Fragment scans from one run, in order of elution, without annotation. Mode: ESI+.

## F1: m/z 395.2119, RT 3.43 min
[137.059,1000] [147.084,857] [99.046,845] [120.084,762]
[144.090,750] [246.101,750] [166.051,738] [239.077,738]
[131.082,726] [308.203,726] [105.076,714] [193.143,714]
[294.199,714] [191.106,702] [204.015,702] [170.072,678]
[162.060,667] [226.113,655] [304.216,655] [94.067,643]
[121.102,643] [151.014,643] [178.088,643] [239.025,643]
[251.137,643] [106.070,631] [110.111,631] [218.076,631]

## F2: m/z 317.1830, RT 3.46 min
[107.049,1000] [168.138,326] [165.016,163] [108.051,161]
[237.159,161] [167.030,160] [105.070,155] [133.068,144]
[315.172,122] [194.157,114] [103.056,106] [147.082,98]
[177.096,91] [99.071,81] [102.046,75] [198.062,75]
[107.069,74] [212.076,73] [173.097,70] [80.914,69]
[209.170,69] [157.847,67] [174.087,67] [272.134,67]
[184.111,65] [106.128,64] [109.102,64] [121.068,64]

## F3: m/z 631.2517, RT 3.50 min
[181.051,1000] [151.039,801] [307.154,741] [149.057,621]
[335.176,519] [335.090,491] [308.160,417] [325.186,384]
[443.191,380] [183.078,375] [155.106,371] [152.044,366]
[177.056,366] [351.116,366] [367.213,366] [351.218,329]
[629.247,324] [349.202,315] [351.175,315] [330.149,310]
[421.174,310] [285.018,296] [160.184,292] [500.217,292]
[336.163,287] [232.136,283] [203.141,278] [221.079,278]

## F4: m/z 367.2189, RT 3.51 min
[349.197,1000] [365.191,731] [151.072,345] [323.187,323]
[155.081,309] [205.065,305] [350.202,305] [146.063,274]
[202.099,260] [216.177,251] [248.148,251] [365.156,251]
[149.063,247] [95.084,242] [130.064,242] [223.130,242]
[153.056,238] [158.109,238] [265.078,233] [106.055,229]
[110.021,229] [123.047,229] [162.070,229] [180.070,229]
[194.111,229] [123.082,224] [145.100,224] [179.057,224]

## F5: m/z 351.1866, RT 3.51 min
[349.159,1000] [349.194,913] [223.132,818] [195.063,760]
[121.064,740] [334.208,683] [147.077,663] [107.094,615]
[188.074,615] [150.060,596] [199.105,596] [233.113,587]
[333.166,587] [153.043,558] [105.068,510] [145.104,510]
[159.084,510] [226.083,510] [135.092,500] [205.087,500]
[209.101,500] [231.101,500] [308.074,500] [157.098,490]
[178.082,490] [111.077,481] [214.129,481] [129.070,471]

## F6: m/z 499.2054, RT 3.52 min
[151.039,1000] [267.122,748] [119.049,731] [211.074,689]
[137.060,681] [181.051,681] [496.256,647] [285.122,605]
[154.129,571] [163.112,571] [363.222,571] [265.138,555]
[414.698,555] [256.131,538] [479.255,538] [123.045,530]
[268.122,521] [453.265,513] [497.260,496] [441.196,487]
[254.172,479] [339.133,479] [265.096,470] [299.119,470]
[195.101,462] [208.117,462] [111.123,454] [121.090,454]

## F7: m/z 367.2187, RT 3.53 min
[349.195,1000] [365.192,962] [321.120,292] [119.085,267]
[251.123,254] [350.199,246] [149.056,223] [135.080,221]
[119.047,193] [190.095,185] [331.177,183] [193.083,175]
[349.148,173] [121.069,165] [213.103,162] [259.122,155]
[162.065,152] [94.075,150] [96.066,150] [154.893,150]
[158.062,150] [207.108,150] [303.171,150] [105.076,147]
[217.110,147] [165.091,142] [174.071,142] [192.044,142]

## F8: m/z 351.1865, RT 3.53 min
[349.200,1000] [305.136,594] [349.161,586] [275.124,563]
[119.108,492] [172.093,492] [218.096,484] [109.105,477]
[245.070,461] [110.949,446] [158.996,438] [210.058,430]
[165.063,422] [207.111,422] [333.167,422] [95.049,406]
[99.960,406] [136.039,399] [183.103,399] [227.032,399]
[237.101,399] [151.022,391] [171.025,391] [105.031,383]
[136.076,383] [175.079,383] [189.079,383] [217.108,383]

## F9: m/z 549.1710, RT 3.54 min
[181.051,1000] [307.153,757] [533.284,639] [163.075,527]
[307.190,527] [203.027,509] [220.030,503] [231.107,497]
[205.044,468] [355.184,450] [291.128,426] [297.071,408]
[240.126,403] [267.122,403] [171.064,385] [367.209,385]
[372.191,385] [117.068,373] [451.262,367] [132.063,361]
[161.074,361] [279.152,361] [294.129,361] [169.055,349]
[547.182,343] [140.069,337] [155.075,337] [177.099,337]

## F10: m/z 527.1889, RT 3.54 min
[181.050,1000] [153.054,238] [185.081,194] [154.062,127]
[182.053,103] [125.060,88] [140.048,72] [110.036,63]
[325.092,47] [155.067,39] [199.061,37]

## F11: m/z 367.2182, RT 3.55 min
[365.192,1000] [349.197,695] [295.134,265] [250.156,259]
[365.237,233] [350.198,223] [121.029,201] [164.071,201]
[181.048,181] [165.091,178] [254.152,178] [95.092,175]
[180.110,175] [234.118,175] [161.055,171] [223.131,171]
[225.070,171] [331.189,171] [237.855,168] [133.102,165]
[151.068,165] [199.150,165] [261.075,165] [107.085,162]
[156.138,162] [179.093,162] [222.112,162] [229.007,162]

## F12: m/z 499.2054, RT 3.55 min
[497.175,1000] [151.040,394] [497.267,349] [163.071,321]
[313.078,272] [265.136,260] [105.072,212] [191.020,208]
[480.308,199] [488.290,196] [496.293,192] [168.135,189]
[181.053,186] [449.239,183] [301.112,179] [165.089,176]
[125.097,173] [497.239,173] [138.100,170] [167.108,167]
[421.255,167] [119.054,163] [133.063,163] [136.078,163]
[141.050,163] [161.094,163] [207.082,163] [247.069,163]

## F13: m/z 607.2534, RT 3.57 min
[181.049,1000] [323.149,141] [337.202,131] [351.186,116]
[266.145,109] [199.062,101] [265.141,100] [349.186,98]
[140.050,96] [182.051,95] [224.109,91] [130.845,84]
[105.070,82] [365.192,82] [591.298,82] [188.078,80]
[255.065,79] [193.781,78] [194.076,76] [298.125,72]
[309.206,72] [361.156,72] [474.200,72] [579.250,71]
[588.809,71] [488.268,70] [175.069,67] [151.080,66]

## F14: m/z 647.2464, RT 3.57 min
[167.067,1000] [109.061,747] [125.100,646] [151.039,646]
[307.154,639] [137.061,627] [108.048,621] [323.087,614]
[337.197,583] [151.070,576] [161.056,564] [339.173,557]
[277.113,538] [163.075,519] [333.175,513] [383.099,513]
[121.067,507] [129.068,507] [265.134,507] [297.151,500]
[127.076,494] [131.047,487] [206.136,487] [115.055,475]
[295.086,475] [320.148,437] [351.215,424] [250.148,418]

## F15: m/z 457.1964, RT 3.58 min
[295.132,1000] [147.045,861] [253.085,759] [119.048,428]
[454.247,388] [192.093,329] [148.052,326] [107.047,320]
[252.082,317] [148.113,300] [235.073,300] [115.054,297]
[148.085,295] [117.070,292] [187.069,275] [293.175,269]
[131.048,261] [207.082,255] [149.059,244] [216.101,235]
[173.094,232] [118.064,229] [130.038,229] [208.088,227]
[129.070,224] [215.066,224] [160.050,221] [455.211,215]

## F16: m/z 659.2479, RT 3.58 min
[181.050,1000] [497.174,153] [182.053,132] [343.103,62]
[499.181,55] [367.204,49] [347.190,49] [655.387,48]
[211.076,46] [325.090,46] [169.105,46] [335.123,45]
[498.177,45] [279.139,41] [135.043,41] [183.150,40]
[333.107,40] [137.022,40] [137.057,40] [283.106,40]
[516.162,40] [140.047,39] [119.082,37] [317.145,37]
[499.210,37] [285.072,36] [397.088,35] [500.190,34]

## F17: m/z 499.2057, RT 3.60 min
[151.038,1000] [153.058,297] [125.060,281] [187.112,179]
[181.049,163] [185.083,149] [186.084,138] [124.871,134]
[193.096,134] [239.064,134] [204.087,128] [208.091,120]
[496.268,120] [121.067,116] [439.230,116] [120.093,114]
[154.063,114] [162.987,114] [167.960,114] [295.084,114]
[335.103,114] [48.931,112] [183.153,112] [269.101,112]
[320.130,112] [360.967,112] [195.117,110] [203.055,110]

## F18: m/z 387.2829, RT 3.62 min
[205.131,1000] [178.119,250] [206.134,153] [179.125,51]
[207.101,38] [163.076,34] [119.097,31] [290.140,31]

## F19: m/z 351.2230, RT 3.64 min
[349.158,1000] [235.093,674] [263.164,518] [321.152,464]
[162.062,422] [294.915,386] [349.203,356] [237.039,349]
[150.099,337] [247.022,325] [307.170,325] [133.061,319]
[144.065,319] [251.122,319] [98.976,313] [286.219,313]
[122.051,307] [167.076,307] [193.126,307] [344.826,307]
[115.058,301] [123.072,301] [125.093,301] [206.070,301]
[149.066,295] [180.070,295] [205.069,295] [284.142,295]

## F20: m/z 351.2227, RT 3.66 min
[235.094,1000] [349.193,907] [349.166,882] [293.136,832]
[333.203,596] [236.094,503] [335.165,453] [109.026,447]
[277.100,416] [310.123,397] [121.039,354] [142.056,354]
[161.059,341] [161.961,341] [230.080,341] [123.084,335]
[132.058,335] [168.094,335] [207.138,335] [285.031,335]
[196.089,329] [197.802,329] [107.048,323] [146.104,323]
[202.124,323] [107.089,317] [181.037,317] [130.046,311]

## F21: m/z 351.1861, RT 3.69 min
[235.092,1000] [251.125,718] [277.100,607] [189.090,563]
[349.196,563] [236.097,541] [107.078,526] [349.158,511]
[91.054,474] [129.077,467] [153.054,459] [125.111,444]
[186.062,444] [184.100,429] [78.091,400] [106.851,400]
[125.062,393] [145.101,385] [207.979,385] [220.139,385]
[103.895,378] [217.143,370] [331.183,370] [122.056,363]
[162.980,363] [258.188,363] [330.901,363] [333.226,363]

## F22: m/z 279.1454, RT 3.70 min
[211.076,1000] [115.054,840] [107.049,356] [225.088,339]
[189.067,284] [103.054,278] [165.071,273] [129.069,270]
[223.074,270] [128.062,264] [197.062,260] [116.065,224]
[279.143,201] [199.077,200] [152.062,195] [226.092,185]
[141.072,182] [191.085,182] [237.088,174] [105.034,166]
[238.094,166] [133.064,155] [131.048,152] [181.062,152]
[91.053,145] [179.087,131] [192.085,131] [216.092,129]

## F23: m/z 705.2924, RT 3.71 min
[181.050,1000] [182.053,130] [137.060,114] [155.070,63]
[177.091,61] [105.070,56] [199.059,46] [133.065,45]
[140.046,42] [183.059,41] [221.121,38] [363.179,38]
[283.079,37] [99.042,34] [367.211,34] [157.106,33]
[123.042,32] [284.115,32] [301.108,32] [125.022,31]

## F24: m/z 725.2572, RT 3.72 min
[185.098,1000] [141.087,965] [169.080,880] [467.251,768]
[350.213,732] [349.200,725] [383.150,683] [184.077,641]
[181.052,620] [409.231,613] [353.193,598] [193.118,591]
[151.075,577] [323.145,570] [379.168,556] [295.152,549]
[157.097,542] [393.185,535] [181.096,521] [427.174,521]
[211.128,500] [325.098,500] [307.089,493] [309.108,493]
[321.188,486] [143.094,479] [349.156,465] [397.183,465]

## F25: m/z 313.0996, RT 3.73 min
[211.075,1000] [279.135,227] [131.051,226] [225.091,218]
[165.069,211] [141.068,199] [212.076,191] [107.048,190]
[105.033,187] [237.095,144] [178.074,142] [145.062,141]
[115.055,138] [199.076,136] [153.070,132] [118.038,124]
[128.062,124] [183.080,124] [144.062,123] [107.087,118]
[223.077,115] [241.085,109] [181.064,103] [173.061,91]
[151.073,88] [176.068,88] [132.081,85] [226.085,84]

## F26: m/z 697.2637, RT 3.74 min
[181.049,1000] [323.149,532] [157.101,409] [349.163,297]
[353.092,280] [245.082,272] [371.219,269] [157.063,263]
[327.689,261] [367.206,255] [149.097,238] [131.050,235]
[151.038,230] [205.047,227] [319.155,221] [335.179,210]
[395.242,210] [201.049,207] [159.117,204] [307.149,199]
[448.152,199] [217.172,196] [353.133,196] [371.110,193]
[429.114,193] [695.234,191] [281.133,188] [298.076,185]

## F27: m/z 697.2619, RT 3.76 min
[181.050,1000] [185.098,210] [695.386,210] [199.063,197]
[147.050,195] [182.059,193] [335.178,193] [117.064,191]
[153.057,191] [209.076,188] [694.408,186] [151.110,178]
[409.244,165] [383.177,163] [498.272,163] [529.205,158]
[385.213,156] [155.073,152] [167.068,150] [203.106,150]
[315.188,150] [655.351,146] [311.174,143] [133.063,141]
[258.134,141] [195.107,137] [335.146,137] [357.130,137]

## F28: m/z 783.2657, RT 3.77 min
[105.070,1000] [779.321,649] [133.066,592] [346.097,486]
[153.100,462] [209.117,457] [251.147,452] [151.076,442]
[149.099,433] [403.252,428] [131.088,423] [163.075,409]
[405.190,409] [435.261,409] [365.082,399] [369.222,399]
[394.194,399] [441.153,399] [358.211,394] [153.052,389]
[167.076,380] [391.208,370] [143.077,365] [219.141,361]
[421.179,361] [435.236,361] [191.141,346] [273.146,342]

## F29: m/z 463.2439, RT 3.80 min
[107.049,1000] [131.049,580] [173.093,422] [211.077,378]
[173.062,329] [133.065,296] [147.078,263] [187.110,256]
[145.065,254] [187.084,242] [144.059,217] [197.060,217]
[157.063,179] [185.096,175] [103.055,172] [285.085,172]
[117.069,170] [281.156,170] [171.081,158] [172.119,156]
[189.127,149] [337.114,149] [447.230,149] [307.186,147]
[225.092,145] [282.155,145] [199.078,144] [449.246,144]

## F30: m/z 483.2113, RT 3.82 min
[481.258,1000] [481.273,659] [247.069,615] [320.135,582]
[295.146,577] [109.066,527] [305.142,516] [268.116,489]
[145.100,478] [107.084,473] [137.096,462] [159.113,423]
[322.151,418] [213.077,412] [317.081,412] [281.150,385]
[273.234,379] [107.048,368] [202.051,357] [321.003,357]
[181.051,352] [155.083,335] [264.135,335] [327.106,335]
[109.039,330] [180.065,330] [159.081,324] [297.087,324]

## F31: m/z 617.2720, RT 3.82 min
[615.242,1000] [107.047,168] [335.093,125] [438.217,124]
[137.095,111] [375.172,110] [159.084,108] [351.212,101]
[159.117,100] [323.087,99] [157.121,98] [437.212,95]
[305.136,94] [247.132,90] [483.192,89] [235.813,85]
[317.194,84] [122.060,82] [328.708,82] [349.199,80]
[351.187,80] [349.170,79] [146.106,78] [212.976,78]
[297.160,78] [317.049,78] [227.136,77] [109.109,75]

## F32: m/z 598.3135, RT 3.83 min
[184.074,1000] [185.078,137] [124.999,123] [131.048,86]
[211.080,84] [595.342,81] [107.049,76] [167.070,69]
[579.352,68] [281.159,63] [351.114,58] [189.090,54]
[98.984,54] [117.066,48] [199.080,48] [307.165,47]
[349.180,47] [149.062,47] [173.059,43] [181.048,42]
[289.109,41] [225.074,40] [595.428,39] [481.253,37]
[187.109,36] [173.093,36] [333.165,35] [159.120,34]

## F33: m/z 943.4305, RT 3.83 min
[483.198,1000] [484.201,264] [485.205,225] [481.175,135]
[369.247,90] [151.033,86] [408.263,85] [379.199,83]
[580.356,82] [585.354,82] [151.070,78] [416.294,77]
[384.242,75] [615.249,75] [545.182,73] [317.175,71]
[295.083,67] [486.198,64] [173.062,63] [755.460,63]
[133.097,62] [217.163,62] [282.161,61] [437.251,60]
[576.821,60] [328.164,59] [362.901,59] [208.079,58]

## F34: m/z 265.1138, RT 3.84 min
[190.063,1000] [115.055,996] [145.065,725] [128.062,612]
[147.045,573] [217.087,520] [117.070,516] [156.058,459]
[173.060,439] [130.041,348] [155.060,279] [102.047,259]
[103.054,242] [131.050,214] [157.026,205] [189.055,168]
[127.055,167] [160.053,165] [191.066,164] [205.088,161]
[146.067,151] [175.039,120] [159.044,116] [134.100,108]
[174.063,106] [204.080,103] [131.089,101] [144.060,101]

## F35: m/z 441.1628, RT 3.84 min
[438.252,1000] [423.201,952] [131.089,883] [167.065,814]
[439.310,726] [225.097,716] [311.180,706] [176.869,677]
[221.099,657] [163.111,648] [233.088,648] [155.106,637]
[224.102,628] [249.170,618] [93.878,579] [439.241,579]
[165.058,559] [235.092,559] [241.160,559] [153.054,549]
[181.043,539] [293.144,539] [139.111,530] [151.039,530]
[253.146,530] [208.039,520] [219.117,520] [415.342,520]

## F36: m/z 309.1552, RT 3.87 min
[290.212,1000] [179.130,462] [136.078,423] [122.060,401]
[291.215,361] [262.218,353] [123.067,324] [192.137,324]
[137.080,224] [102.047,212] [147.045,208] [105.070,184]
[162.068,169] [128.064,165] [144.063,160] [141.070,158]
[148.050,152] [109.066,150] [121.091,150] [189.066,149]
[103.050,147] [207.157,139] [94.064,117] [206.065,115]
[190.119,110] [121.064,105] [150.177,102] [149.082,101]

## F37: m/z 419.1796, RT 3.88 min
[190.064,1000] [173.059,933] [217.085,738] [145.065,613]
[167.069,578] [205.085,502] [115.054,396] [117.070,375]
[128.062,304] [203.068,271] [277.084,256] [218.094,218]
[159.081,215] [123.045,200] [144.062,200] [156.058,184]
[269.081,184] [129.069,182] [222.020,180] [247.073,178]
[264.073,176] [206.090,175] [127.057,173] [184.053,173]
[189.050,173] [233.100,169] [251.103,169] [161.059,167]

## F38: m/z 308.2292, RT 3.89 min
[290.210,1000] [136.075,657] [122.061,653] [291.214,360]
[192.137,280] [179.131,251] [123.067,241] [105.068,205]
[148.074,183] [178.081,153] [262.214,142] [246.145,135]
[137.081,124] [190.118,123] [135.065,121] [165.066,115]
[235.077,113] [134.058,104] [180.135,101] [128.058,100]
[94.066,99] [120.080,98] [289.142,92] [193.141,90]
[160.112,88] [170.072,85] [206.153,85] [145.101,84]

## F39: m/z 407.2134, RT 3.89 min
[251.125,1000] [233.117,324] [405.185,317] [293.141,237]
[405.222,229] [405.264,222] [109.064,204] [252.129,192]
[246.129,185] [389.196,177] [293.173,172] [274.145,170]
[265.139,155] [157.061,150] [171.116,147] [266.148,147]
[115.078,145] [152.040,145] [205.078,145] [228.097,145]
[241.126,140] [287.103,137] [192.141,132] [221.117,132]
[305.144,132] [371.210,132] [377.184,132] [175.070,130]

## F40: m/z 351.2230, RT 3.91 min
[333.201,1000] [349.196,572] [181.048,215] [108.088,165]
[145.099,165] [123.072,162] [236.049,162] [148.086,160]
[158.109,160] [191.128,154] [189.052,152] [211.059,152]
[175.043,149] [155.120,147] [201.952,147] [142.077,144]
[99.934,142] [221.108,142] [125.000,139] [143.999,137]
[167.067,137] [163.112,132] [187.154,132] [133.063,129]
[201.113,129] [215.077,129] [258.927,129] [317.003,129]

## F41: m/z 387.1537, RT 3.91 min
[249.091,1000] [221.057,812] [231.080,783] [223.075,717]
[205.063,702] [219.080,688] [305.084,688] [237.088,662]
[167.073,651] [293.078,610] [277.088,596] [294.087,584]
[206.071,566] [235.076,566] [220.090,541] [266.093,504]
[195.065,478] [250.061,467] [261.052,463] [258.068,459]
[247.076,452] [260.079,448] [232.085,445] [337.104,438]
[275.068,419] [307.087,419] [251.066,412] [262.063,412]

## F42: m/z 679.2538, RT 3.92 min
[351.212,1000] [335.181,749] [151.037,372] [456.128,368]
[181.107,347] [350.191,343] [349.233,326] [367.169,326]
[143.086,322] [351.259,322] [593.346,322] [179.079,318]
[350.157,305] [133.101,301] [204.139,301] [297.182,289]
[253.167,280] [405.184,276] [99.048,272] [121.101,272]
[266.138,272] [117.068,268] [137.033,268] [337.119,268]
[395.879,268] [263.167,264] [304.371,264] [363.220,264]

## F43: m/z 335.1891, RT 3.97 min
[333.166,1000] [205.084,742] [107.097,535] [273.122,509]
[109.070,500] [195.143,500] [151.073,492] [107.054,483]
[121.101,483] [236.141,466] [196.027,448] [288.162,448]
[290.188,448] [130.068,423] [160.995,423] [163.038,423]
[235.090,423] [146.041,414] [153.068,414] [177.027,414]
[183.125,414] [231.170,414] [106.079,405] [219.105,397]
[291.103,397] [123.040,388] [185.049,388] [232.124,388]

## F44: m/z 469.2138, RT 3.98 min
[467.258,1000] [251.124,880] [135.082,666] [225.066,572]
[107.050,528] [165.088,516] [450.261,516] [295.163,478]
[226.077,472] [225.106,459] [285.125,453] [449.255,446]
[78.992,402] [150.102,384] [411.266,384] [111.085,371]
[120.069,371] [173.062,358] [238.945,358] [352.091,358]
[255.069,352] [335.773,352] [151.110,346] [233.158,346]
[294.042,346] [263.136,340] [275.232,340] [132.090,333]

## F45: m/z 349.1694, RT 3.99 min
[134.097,1000] [170.114,1000] [333.210,935] [121.023,766]
[147.127,766] [96.974,753] [251.138,727] [171.127,714]
[176.116,714] [231.154,714] [91.057,701] [250.155,701]
[315.158,701] [97.067,688] [173.136,675] [347.180,675]
[205.050,662] [226.747,662] [314.248,662] [161.092,649]
[304.097,649] [334.217,636] [249.058,623] [143.079,610]
[171.098,610] [226.065,610] [170.070,597] [202.116,597]

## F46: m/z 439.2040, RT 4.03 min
[437.288,1000] [436.237,316] [127.080,235] [209.079,217]
[339.156,184] [183.041,159] [145.110,157] [406.986,152]
[139.096,149] [393.725,149] [423.229,149] [188.061,146]
[240.129,146] [150.063,144] [173.096,144] [294.079,144]
[310.192,144] [430.719,144] [161.056,139] [227.069,139]
[245.113,139] [321.138,139] [211.076,136] [141.064,134]
[187.037,134] [193.126,134] [105.065,131] [166.017,131]

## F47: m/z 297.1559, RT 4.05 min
[165.070,1000] [237.088,821] [181.066,811] [194.075,753]
[211.075,734] [219.080,538] [189.071,452] [191.086,434]
[153.066,409] [178.077,400] [190.077,400] [166.077,394]
[197.061,391] [152.061,344] [199.077,329] [195.079,327]
[231.076,314] [155.086,280] [170.073,262] [218.073,262]
[141.068,260] [209.097,260] [115.054,254] [205.064,249]
[261.126,241] [233.095,239] [179.086,237] [203.083,232]

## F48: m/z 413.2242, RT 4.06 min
[209.122,1000] [179.076,570] [251.153,563] [146.104,436]
[411.261,429] [212.088,409] [135.124,396] [231.071,396]
[105.072,389] [125.071,389] [159.115,382] [249.093,376]
[289.189,376] [225.085,369] [151.081,362] [213.042,362]
[133.102,356] [191.029,356] [268.127,356] [186.154,349]
[234.091,349] [384.156,349] [146.068,342] [156.090,342]
[189.126,342] [235.194,342] [105.035,335] [205.141,335]

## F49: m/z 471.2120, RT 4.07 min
[309.147,1000] [235.075,876] [162.067,829] [147.044,565]
[207.080,508] [107.049,475] [161.059,405] [267.103,371]
[310.151,364] [137.060,361] [133.064,347] [236.077,322]
[255.101,315] [229.084,294] [277.121,266] [130.041,252]
[249.129,248] [163.074,223] [185.094,217] [252.077,215]
[179.082,203] [157.065,191] [171.081,189] [105.069,186]
[115.054,184] [195.076,167] [147.080,156] [201.091,152]

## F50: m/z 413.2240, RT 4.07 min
[411.196,1000] [209.111,641] [137.059,547] [321.153,518]
[165.092,500] [119.085,476] [391.944,435] [145.103,412]
[177.067,406] [103.080,376] [410.254,371] [165.071,365]
[267.054,359] [315.197,353] [233.128,347] [255.136,347]
[107.050,341] [107.090,341] [163.035,341] [167.077,341]
[192.866,335] [127.078,323] [105.082,318] [110.096,300]
[135.107,300] [185.122,300] [214.083,300] [171.088,294]

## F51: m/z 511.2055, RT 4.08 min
[509.263,1000] [161.061,789] [509.298,714] [125.062,699]
[177.092,692] [207.137,594] [282.140,594] [349.141,564]
[305.128,549] [361.229,549] [249.101,541] [251.162,541]
[307.141,526] [451.240,518] [187.106,511] [508.288,503]
[370.119,451] [148.062,443] [509.191,443] [205.090,436]
[158.107,428] [165.091,428] [351.234,428] [181.052,421]
[205.024,421] [435.231,421] [107.092,413] [145.102,413]

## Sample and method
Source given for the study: LapTop
MS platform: maXis
Study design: 47 runs from 96-well plate positions, measured on a maXis instrument.
Study: LapTop v2
Accession: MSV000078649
